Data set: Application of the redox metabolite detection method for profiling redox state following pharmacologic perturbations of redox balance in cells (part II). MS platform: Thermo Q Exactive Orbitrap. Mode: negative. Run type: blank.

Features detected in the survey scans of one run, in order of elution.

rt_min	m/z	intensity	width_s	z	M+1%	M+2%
3.65	189.078	2.3e4	9	-	-	-
3.65	185.046	2.2e4	17	-	-	-
3.65	351.162	1.9e4	11	-	-	-
3.65	281.902	1.7e4	9	-	-	-
3.65	199.062	1.5e4	11	-	-	-
3.65	225.161	1.5e4	9	-	-	-
3.65	329.234	1.5e4	11	-	-	-
3.65	251.148	1.4e4	11	-	-	-
3.65	241.181	1.4e4	9	-	-	-
3.69	201.077	3.4e4	22	-	-	-
3.69	119.035	3.3e4	35	-	-	-
3.69	129.039	2.8e4	20	-	-	-
3.69	127.040	2.4e4	28	-	-	-
3.69	403.265	2.2e4	11	-	-	-
3.69	125.024	2.0e4	9	-	-	-
3.69	88.040	2.0e4	15	-	-	-
3.69	126.945	1.6e4	11	-	-	-
3.69	250.948	1.5e4	11	-	-	-
3.71	314.886	1.6e4	10	-	-	-
3.73	173.082	3.4e4	52	-	-	-
3.73	107.934	3.2e4	33	-	-	-
3.73	235.182	2.8e4	7	-	-	-
3.73	257.925	1.6e4	4	-	-	-
3.73	266.151	1.5e4	13	-	-	-
3.75	295.138	2.0e4	15	-	-	-
3.76	154.948	3.5e4	13	-	-	-
3.76	232.925	2.9e4	4	-	-	-
3.76	146.036	2.0e4	11	-	-	-
3.76	397.199	1.9e4	7	-	-	-
3.76	227.072	1.7e4	9	-	-	-
3.76	243.160	1.6e4	4	-	-	-
3.76	522.323	1.5e4	7	-	-	-
3.76	245.104	1.5e4	7	-	-	-
3.78	251.165	1.5e4	34	-	-	-
3.80	332.891	2.6e4	22	-	-	-
3.80	153.092	2.5e4	28	-	-	-
3.80	156.067	2.4e4	20	-	-	-
3.80	206.938	2.3e4	26	-	-	-
3.80	80.012	2.3e4	13	-	-	-
3.80	183.139	1.9e4	9	-	-	-
